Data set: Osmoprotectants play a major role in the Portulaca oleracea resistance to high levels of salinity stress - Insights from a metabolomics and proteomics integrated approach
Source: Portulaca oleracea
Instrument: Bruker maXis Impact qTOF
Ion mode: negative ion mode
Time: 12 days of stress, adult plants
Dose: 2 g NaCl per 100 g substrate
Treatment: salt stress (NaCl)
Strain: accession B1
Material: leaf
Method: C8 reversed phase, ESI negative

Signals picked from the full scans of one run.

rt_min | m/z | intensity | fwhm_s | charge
0.90 | 179.1 | 9.2e2 | 2 | -
0.90 | 302.1 | 8.6e2 | 2 | -
0.92 | 132.0 | 2.1e3 | 2 | -
0.92 | 232.9 | 1.1e3 | 2 | -
0.92 | 333.1 | 2.1e4 | 3 | 1
0.92 | 330.9 | 9.3e2 | 2 | -
0.93 | 259.0 | 2.6e3 | 4 | -
0.93 | 428.9 | 7.6e2 | 2 | -
0.94 | 97.0 | 5.3e4 | 3 | -
0.94 | 79.0 | 5.1e4 | 3 | -
0.94 | 194.9 | 1.6e4 | 3 | -
0.94 | 292.9 | 1.4e4 | 3 | -
0.94 | 390.9 | 7.8e3 | 2 | -
0.94 | 431.0 | 2.5e3 | 3 | -
0.94 | 357.0 | 1.6e3 | 3 | -
0.94 | 529.0 | 1.2e3 | 2 | -
0.94 | 455.0 | 7.2e2 | 1 | -
0.95 | 176.9 | 4.1e3 | 2 | -
0.95 | 488.9 | 2.9e3 | 2 | -
0.96 | 146.0 | 1.4e3 | 2 | -
0.97 | 337.9 | 1.1e3 | 2 | -
0.98 | 187.0 | 8.3e3 | 3 | -
0.98 | 195.1 | 1.8e3 | 3 | -
0.98 | 413.0 | 1.1e3 | 5 | -
1.00 | 89.0 | 9.1e4 | 4 | 1
1.00 | 231.9 | 3.9e3 | 3 | 1
1.00 | 427.1 | 3.1e3 | 3 | -
1.00 | 307.0 | 1.6e3 | 4 | -
1.00 | 185.0 | 9.6e2 | 3 | -
1.00 | 426.1 | 9.4e2 | 2 | -
1.00 | 291.1 | 2.6e3 | 3 | -
1.00 | 187.9 | 2.1e3 | 4 | -
1.00 | 355.1 | 1.4e3 | 4 | -
1.00 | 103.9 | 1.1e3 | 3 | -
1.01 | 87.9 | 5.3e3 | 4 | -
1.01 | 235.0 | 1.5e3 | 3 | -
1.01 | 351.9 | 9.6e2 | 2 | -
1.01 | 119.9 | 5.8e2 | 2 | -
1.01 | 209.0 | 3.0e4 | 3 | 1
1.01 | 191.0 | 3.2e3 | 4 | -
1.01 | 85.0 | 2.0e3 | 3 | -
1.01 | 193.1 | 6.4e2 | 2 | -
1.02 | 277.0 | 7.6e2 | 2 | -
1.02 | 419.1 | 8.6e2 | 3 | -
1.03 | 245.0 | 4.3e3 | 3 | -
1.03 | 89.0 | 7.0e2 | 3 | -
1.06 | 223.0 | 1.4e3 | 4 | -
1.08 | 517.1 | 6.9e2 | 2 | -
1.12 | 129.0 | 6.3e2 | 3 | -
1.18 | 283.1 | 1.6e3 | 3 | -
1.18 | 565.0 | 1.5e3 | 3 | -
1.20 | 313.1 | 3.0e3 | 3 | -
1.20 | 439.1 | 1.4e3 | 3 | -
1.20 | 484.0 | 9.5e2 | 3 | -
1.20 | 341.1 | 3.4e4 | 3 | 1
1.20 | 387.1 | 9.6e3 | 3 | 1
1.20 | 431.1 | 6.1e3 | 3 | 1
1.21 | 113.0 | 7.0e2 | 2 | -
1.22 | 173.0 | 1.0e3 | 11 | -
1.25 | 149.0 | 1.4e3 | 3 | -
1.42 | 275.0 | 6.1e2 | 3 | -
1.43 | 289.0 | 1.3e3 | 6 | -
1.44 | 133.0 | 3.1e4 | 6 | 1
1.44 | 115.0 | 1.2e4 | 5 | 1
1.44 | 319.9 | 8.4e2 | 2 | -
1.52 | 191.0 | 2.0e3 | 6 | -
1.56 | 89.0 | 7.7e2 | 4 | -
1.62 | 281.1 | 1.3e3 | 7 | -
1.64 | 89.0 | 7.4e2 | 5 | -
1.69 | 503.2 | 7.2e2 | 3 | -
1.71 | 549.2 | 1.4e3 | 3 | -
1.73 | 643.2 | 6.8e2 | 3 | -
1.85 | 97.0 | 8.4e2 | 39 | -
1.86 | 89.0 | 6.8e2 | 5 | -
2.41 | 97.0 | 5.6e2 | 3 | -
2.53 | 192.0 | 3.4e3 | 7 | -
2.53 | 421.0 | 7.7e2 | 6 | -
2.53 | 383.0 | 9.0e2 | 7 | -
2.55 | 85.0 | 2.4e3 | 7 | -
2.55 | 437.0 | 7.4e2 | 6 | -
2.56 | 87.0 | 3.9e3 | 7 | -
2.56 | 111.0 | 1.5e4 | 7 | 1
2.56 | 129.0 | 2.0e3 | 8 | -
2.57 | 191.0 | 5.7e4 | 7 | -
2.57 | 173.0 | 2.5e3 | 7 | -
2.57 | 436.0 | 2.2e3 | 7 | -
2.57 | 131.0 | 1.0e3 | 6 | -
2.58 | 405.0 | 3.2e3 | 8 | -
2.58 | 193.0 | 9.0e2 | 6 | -
2.75 | 203.0 | 4.9e3 | 7 | -
3.77 | 97.0 | 7.0e2 | 50 | -
3.77 | 113.0 | 6.4e2 | 7 | -
4.38 | 97.0 | 5.6e2 | 27 | -
4.76 | 113.0 | 6.1e2 | 69 | -
5.07 | 513.1 | 9.7e2 | 6 | -
5.21 | 113.0 | 7.1e2 | 12 | -
5.46 | 113.0 | 9.6e2 | 19 | -
5.96 | 371.1 | 6.1e2 | 2 | -
5.97 | 209.0 | 1.1e3 | 4 | -
5.98 | 301.1 | 1.1e3 | 3 | -
6.30 | 113.0 | 7.3e2 | 41 | -
6.34 | 315.1 | 1.3e3 | 3 | -
6.37 | 477.2 | 8.2e2 | 2 | -
6.42 | 331.1 | 1.1e3 | 3 | -
6.42 | 329.1 | 7.4e2 | 2 | -
6.43 | 371.1 | 1.2e3 | 5 | -
6.45 | 209.0 | 1.2e3 | 2 | -
6.46 | 209.0 | 1.1e3 | 9 | -
6.48 | 353.1 | 7.9e2 | 2 | -
6.48 | 153.1 | 9.0e2 | 3 | -
6.49 | 293.1 | 8.2e2 | 2 | -
6.52 | 345.1 | 1.2e3 | 3 | -
6.53 | 313.1 | 1.1e3 | 5 | -
6.54 | 315.1 | 1.1e5 | 4 | 1
6.54 | 631.2 | 1.2e4 | 3 | 1
6.54 | 353.1 | 1.3e3 | 5 | -
6.55 | 361.1 | 8.8e2 | 4 | -
6.55 | 383.1 | 1.7e3 | 6 | -
6.55 | 653.2 | 1.4e3 | 4 | -
6.55 | 399.1 | 6.3e2 | 4 | -
6.56 | 351.1 | 4.1e3 | 4 | 1
6.56 | 413.1 | 6.8e2 | 3 | -
6.58 | 355.1 | 8.2e2 | 4 | -
6.58 | 113.0 | 7.0e2 | 12 | -
6.63 | 209.0 | 2.3e3 | 4 | -
6.64 | 191.0 | 8.4e2 | 5 | -
6.64 | 371.1 | 2.7e3 | 4 | -
6.66 | 209.0 | 2.9e3 | 3 | -
6.69 | 113.0 | 6.8e2 | 3 | -
6.75 | 165.0 | 6.2e2 | 8 | -
6.81 | 409.2 | 1.2e3 | 4 | -
6.87 | 341.1 | 8.9e2 | 3 | -
6.91 | 209.0 | 9.0e2 | 6 | -
6.91 | 355.1 | 9.8e2 | 3 | -
6.93 | 271.1 | 5.7e2 | 2 | -
6.94 | 203.1 | 4.2e3 | 4 | -
6.95 | 371.1 | 7.2e2 | 4 | -
7.01 | 409.2 | 8.2e2 | 4 | -
7.02 | 355.1 | 1.3e3 | 6 | -
7.02 | 299.1 | 9.2e2 | 3 | -
7.03 | 345.1 | 1.1e3 | 4 | -
7.03 | 113.0 | 8.6e2 | 36 | -
7.04 | 285.1 | 1.4e3 | 4 | -
7.10 | 447.2 | 6.8e2 | 2 | -
7.20 | 191.0 | 1.6e3 | 8 | -
7.24 | 209.0 | 1.7e3 | 9 | -
7.25 | 355.1 | 4.8e3 | 5 | 1
7.25 | 377.0 | 6.6e2 | 3 | -
7.38 | 209.0 | 8.1e2 | 2 | -
7.43 | 415.2 | 3.3e3 | 3 | -
7.44 | 353.1 | 7.3e2 | 3 | -
7.48 | 113.0 | 8.6e2 | 11 | -
7.50 | 209.0 | 7.1e2 | 5 | -
7.51 | 191.0 | 1.1e3 | 8 | -
7.53 | 399.2 | 8.0e2 | 3 | -
7.54 | 385.1 | 1.1e3 | 10 | -
7.55 | 416.1 | 1.5e3 | 4 | -
7.55 | 207.1 | 1.6e4 | 4 | 1
7.55 | 304.1 | 5.1e3 | 3 | -
7.56 | 348.1 | 1.1e4 | 3 | 1
7.57 | 351.1 | 8.8e2 | 3 | -
7.59 | 387.2 | 6.2e3 | 4 | -
7.65 | 209.0 | 1.0e3 | 5 | -
7.66 | 355.1 | 2.5e3 | 5 | -
7.67 | 191.0 | 6.8e2 | 4 | -
7.70 | 355.1 | 5.6e3 | 4 | -
7.71 | 193.1 | 1.6e3 | 4 | -
7.71 | 433.2 | 1.4e3 | 4 | -
7.73 | 356.1 | 9.0e2 | 3 | -
7.74 | 391.2 | 7.2e2 | 3 | -
7.76 | 431.2 | 2.1e3 | 3 | -
7.78 | 388.2 | 2.2e3 | 6 | -
7.79 | 113.0 | 9.8e2 | 15 | -
7.80 | 387.2 | 9.2e3 | 7 | -
7.81 | 341.1 | 1.1e3 | 4 | -
7.82 | 165.0 | 1.7e3 | 12 | -
7.85 | 121.0 | 1.2e3 | 11 | -
7.91 | 431.2 | 1.1e3 | 4 | -
7.93 | 389.2 | 1.1e3 | 4 | -
7.99 | 415.2 | 9.5e2 | 4 | -
8.00 | 351.1 | 2.9e3 | 5 | -
8.02 | 307.1 | 1.1e3 | 4 | -
8.05 | 433.2 | 1.3e3 | 4 | -
8.06 | 431.2 | 9.3e2 | 3 | -
8.07 | 387.2 | 4.7e3 | 4 | 1
8.11 | 361.1 | 6.7e2 | 3 | -
8.12 | 494.1 | 1.0e3 | 3 | -
8.12 | 373.1 | 6.4e2 | 3 | -
8.13 | 493.6 | 1.9e3 | 3 | -
8.25 | 415.2 | 7.0e2 | 3 | -
8.31 | 371.1 | 6.2e2 | 3 | -
8.35 | 411.2 | 8.8e2 | 4 | -
8.39 | 365.1 | 3.5e3 | 4 | -
8.40 | 431.2 | 1.3e3 | 5 | -
8.40 | 377.2 | 9.0e2 | 3 | -
8.44 | 501.1 | 1.5e3 | 4 | -
8.44 | 500.6 | 2.6e3 | 4 | 1
8.45 | 1002.3 | 1.1e3 | 3 | -
8.60 | 449.2 | 1.1e3 | 3 | -
8.61 | 363.1 | 8.7e2 | 3 | -
8.67 | 401.2 | 1.9e3 | 4 | -
8.82 | 399.2 | 1.8e4 | 2 | -
8.83 | 405.2 | 6.0e2 | 1 | -
8.85 | 399.2 | 2.4e4 | 3 | 1
8.86 | 467.2 | 9.6e2 | 4 | -
8.93 | 521.2 | 1.0e3 | 4 | -
9.00 | 377.1 | 8.5e2 | 3 | -
9.04 | 193.1 | 9.4e2 | 4 | -
9.11 | 588.7 | 9.4e2 | 4 | -
9.17 | 354.2 | 7.1e3 | 5 | 1
9.17 | 373.1 | 1.0e3 | 4 | -
9.21 | 429.2 | 9.9e2 | 11 | -
9.38 | 175.0 | 5.2e2 | 3 | -
9.57 | 431.2 | 1.9e3 | 5 | -
9.61 | 187.1 | 1.2e3 | 5 | -
9.69 | 340.2 | 8.0e2 | 3 | -
9.79 | 175.0 | 6.0e2 | 2 | -
9.84 | 221.1 | 7.6e2 | 4 | -
9.85 | 459.3 | 1.2e3 | 4 | -
9.91 | 340.2 | 1.2e3 | 4 | -
9.93 | 373.2 | 6.1e2 | 2 | -
10.01 | 338.2 | 6.2e3 | 5 | 1
10.18 | 175.0 | 5.0e2 | 4 | -
10.22 | 235.9 | 6.1e2 | 5 | -
10.25 | 175.0 | 5.5e2 | 4 | -
10.28 | 561.2 | 8.0e2 | 3 | -
10.39 | 235.9 | 6.4e2 | 3 | -
10.55 | 175.0 | 5.9e2 | 5 | -
10.59 | 486.3 | 7.4e3 | 4 | 1
10.69 | 235.9 | 6.0e2 | 5 | -
10.86 | 116.9 | 7.0e2 | 6 | -
10.86 | 235.9 | 6.8e2 | 9 | -
10.89 | 175.0 | 6.4e2 | 4 | -
10.98 | 116.9 | 6.2e2 | 3 | -
11.01 | 575.2 | 1.2e3 | 4 | -
11.06 | 235.9 | 7.3e2 | 10 | -
11.19 | 441.3 | 9.3e2 | 4 | -
11.20 | 325.2 | 6.3e2 | 3 | -
11.27 | 357.2 | 1.6e3 | 5 | -
11.27 | 575.2 | 5.3e2 | 2 | -
11.28 | 393.2 | 8.7e2 | 4 | -
11.31 | 235.9 | 6.9e2 | 2 | -
11.32 | 175.0 | 5.4e2 | 2 | -
11.35 | 325.2 | 7.1e2 | 5 | -
11.40 | 325.2 | 8.7e2 | 10 | -
11.41 | 235.9 | 7.0e2 | 6 | -
11.48 | 338.2 | 1.7e3 | 5 | -
11.60 | 242.2 | 3.1e3 | 5 | -
11.65 | 175.0 | 7.2e2 | 12 | -
11.72 | 235.9 | 7.0e2 | 8 | -
11.80 | 175.0 | 6.6e2 | 12 | -
11.83 | 235.9 | 7.0e2 | 2 | -
11.83 | 190.9 | 7.0e2 | 4 | -
11.92 | 190.9 | 5.8e2 | 3 | -
12.12 | 175.0 | 6.9e2 | 6 | -
12.24 | 175.0 | 5.7e2 | 3 | -
12.37 | 297.2 | 1.9e3 | 27 | -
12.38 | 441.3 | 1.1e3 | 5 | -
12.41 | 190.9 | 8.1e2 | 26 | -
12.41 | 235.9 | 8.6e2 | 36 | -
12.62 | 235.9 | 8.2e2 | 10 | -
12.66 | 175.0 | 7.4e2 | 4 | -
12.78 | 190.9 | 7.9e2 | 6 | -
12.79 | 326.2 | 5.6e2 | 5 | -
12.80 | 175.0 | 7.3e2 | 3 | -
12.81 | 146.9 | 6.2e2 | 7 | -
12.95 | 190.9 | 6.6e2 | 9 | -
13.01 | 235.9 | 5.5e2 | 4 | -
13.13 | 117.9 | 6.2e2 | 2 | -
13.15 | 190.9 | 8.0e2 | 21 | -
13.19 | 297.2 | 6.8e2 | 8 | -
13.22 | 116.9 | 4.2e3 | 28 | -
13.24 | 389.1 | 1.8e3 | 5 | -
13.24 | 421.1 | 8.9e2 | 3 | -
13.25 | 277.1 | 6.3e3 | 5 | 1
13.25 | 321.1 | 3.5e4 | 5 | 1
13.26 | 233.2 | 6.6e2 | 3 | -
13.38 | 175.0 | 5.8e2 | 3 | -
13.38 | 190.9 | 6.6e2 | 2 | -
13.44 | 312.2 | 5.5e2 | 2 | -
13.49 | 190.9 | 7.3e2 | 6 | -
13.49 | 297.2 | 6.0e2 | 8 | -
13.51 | 312.2 | 7.8e2 | 2 | -
13.56 | 175.0 | 6.9e2 | 3 | -
13.58 | 309.2 | 1.1e3 | 19 | -
13.59 | 297.2 | 6.4e2 | 3 | -
13.62 | 321.1 | 2.7e4 | 5 | 1
13.62 | 389.1 | 1.9e3 | 5 | -
13.62 | 277.1 | 1.8e3 | 4 | -
13.63 | 411.1 | 6.7e2 | 2 | -
13.63 | 149.0 | 5.9e2 | 2 | -
13.68 | 297.2 | 6.0e2 | 4 | -
13.74 | 90.9 | 5.8e2 | 5 | -
13.74 | 89.0 | 5.7e2 | 5 | -
13.75 | 190.9 | 5.4e2 | 3 | -
13.81 | 192.9 | 6.4e2 | 6 | -
13.86 | 192.9 | 7.2e2 | 3 | -
13.89 | 297.2 | 8.8e2 | 4 | -
13.90 | 312.2 | 3.3e3 | 40 | -
13.96 | 90.9 | 7.1e2 | 5 | -
13.98 | 313.2 | 1.1e3 | 30 | -
13.98 | 379.2 | 1.1e3 | 23 | -
13.99 | 297.2 | 6.8e2 | 4 | -
13.99 | 114.9 | 6.9e2 | 3 | -
14.04 | 311.2 | 1.9e4 | 55 | -
14.07 | 411.1 | 6.3e2 | 10 | -
14.11 | 90.9 | 8.0e2 | 11 | -
14.12 | 297.2 | 6.6e2 | 8 | -
14.15 | 278.1 | 2.5e3 | 1 | -
14.20 | 323.1 | 3.8e3 | 3 | -
14.20 | 411.1 | 1.5e3 | 8 | -
14.20 | 114.9 | 6.6e2 | 3 | -
14.21 | 461.1 | 1.5e3 | 8 | -
14.22 | 121.0 | 1.2e3 | 6 | -
14.22 | 427.1 | 8.0e2 | 6 | -
14.22 | 489.0 | 6.2e2 | 3 | -
14.22 | 233.2 | 6.0e2 | 2 | -
14.22 | 321.1 | 2.5e5 | 5 | 1
14.22 | 277.1 | 7.7e4 | 5 | 1
14.22 | 421.1 | 9.1e3 | 5 | 1
14.22 | 665.3 | 2.6e3 | 4 | 1
14.22 | 681.2 | 6.6e2 | 3 | -
14.23 | 462.1 | 7.5e2 | 6 | -
14.23 | 389.1 | 1.5e3 | 8 | -
14.27 | 216.9 | 5.8e2 | 2 | -
14.32 | 146.9 | 5.6e2 | 6 | -
14.35 | 116.9 | 1.4e4 | 46 | -
14.41 | 146.9 | 6.1e2 | 2 | -
14.44 | 297.2 | 7.3e2 | 12 | -
14.45 | 89.0 | 6.3e2 | 2 | -
14.46 | 326.2 | 6.3e2 | 9 | -
14.50 | 216.9 | 5.2e2 | 4 | -
14.51 | 132.9 | 5.9e2 | 5 | -
14.51 | 339.2 | 3.9e3 | 13 | -
14.53 | 313.2 | 8.3e2 | 19 | -
14.58 | 379.2 | 1.1e3 | 25 | -
14.58 | 90.9 | 1.0e3 | 48 | -
14.67 | 359.1 | 8.9e2 | 2 | -
14.67 | 292.2 | 5.6e2 | 4 | -
14.67 | 184.9 | 5.9e2 | 2 | -
14.69 | 291.2 | 3.0e3 | 6 | -
14.72 | 146.9 | 8.1e2 | 9 | -
14.73 | 379.2 | 8.3e2 | 7 | -
14.76 | 407.2 | 7.3e2 | 6 | -
14.78 | 353.2 | 8.1e2 | 16 | -
14.78 | 216.9 | 7.4e2 | 2 | -
14.79 | 146.9 | 6.9e2 | 3 | -
14.79 | 113.9 | 6.1e2 | 1 | -
14.85 | 216.9 | 5.9e2 | 9 | -
14.87 | 184.9 | 6.3e2 | 3 | -
14.89 | 278.1 | 6.5e2 | 5 | -
14.90 | 192.9 | 1.2e3 | 46 | -
14.92 | 277.1 | 2.7e3 | 9 | -
14.96 | 118.9 | 7.2e2 | 9 | -
14.97 | 146.9 | 6.9e2 | 3 | -
14.98 | 84.0 | 7.0e2 | 3 | -
14.99 | 453.1 | 6.5e2 | 5 | -
15.01 | 445.1 | 9.8e2 | 7 | -
15.01 | 261.2 | 7.4e2 | 4 | -
15.01 | 305.2 | 3.3e4 | 6 | 1
15.01 | 373.2 | 5.3e3 | 7 | 1
15.02 | 100.9 | 7.8e2 | 9 | -
15.02 | 113.9 | 1.1e3 | 6 | -
15.03 | 117.9 | 2.3e3 | 79 | -
15.08 | 216.9 | 7.2e2 | 6 | -
15.08 | 146.9 | 6.0e2 | 4 | -
15.09 | 256.8 | 6.5e2 | 6 | -
15.16 | 249.0 | 5.7e2 | 4 | -
15.20 | 114.9 | 1.1e3 | 83 | -
15.21 | 320.2 | 5.5e2 | 3 | -
15.22 | 249.0 | 7.6e2 | 4 | -
15.22 | 256.8 | 5.3e2 | 2 | -
15.22 | 299.3 | 9.8e2 | 9 | -
15.22 | 387.2 | 6.8e2 | 2 | -
15.22 | 165.0 | 5.7e2 | 2 | -
15.24 | 319.2 | 2.5e3 | 7 | -
15.29 | 216.9 | 7.4e2 | 3 | -
15.32 | 325.2 | 4.1e3 | 17 | -
15.33 | 341.2 | 5.9e2 | 2 | -
15.34 | 200.9 | 5.7e2 | 3 | -
15.34 | 116.9 | 2.0e4 | 82 | -
15.40 | 200.9 | 6.8e2 | 3 | -
15.44 | 184.9 | 8.2e2 | 29 | -
15.47 | 434.3 | 6.2e2 | 7 | -
15.48 | 212.9 | 6.1e2 | 2 | -
15.48 | 284.8 | 5.8e2 | 1 | -
15.49 | 118.9 | 7.6e2 | 25 | -
15.52 | 181.0 | 7.1e2 | 7 | -
15.54 | 132.9 | 2.7e3 | 64 | -
15.54 | 341.2 | 5.8e2 | 5 | -
15.56 | 339.2 | 9.2e3 | 131 | -
15.59 | 200.9 | 8.8e2 | 13 | -
15.60 | 115.9 | 4.4e4 | 65 | -
15.60 | 340.2 | 2.0e3 | 117 | -
15.62 | 184.9 | 6.4e2 | 3 | -
15.62 | 312.8 | 7.8e2 | 10 | -
15.62 | 157.0 | 4.9e2 | 2 | -
15.65 | 160.9 | 8.4e2 | 6 | -
15.66 | 434.3 | 5.7e2 | 8 | -
15.69 | 99.9 | 9.1e3 | 59 | -
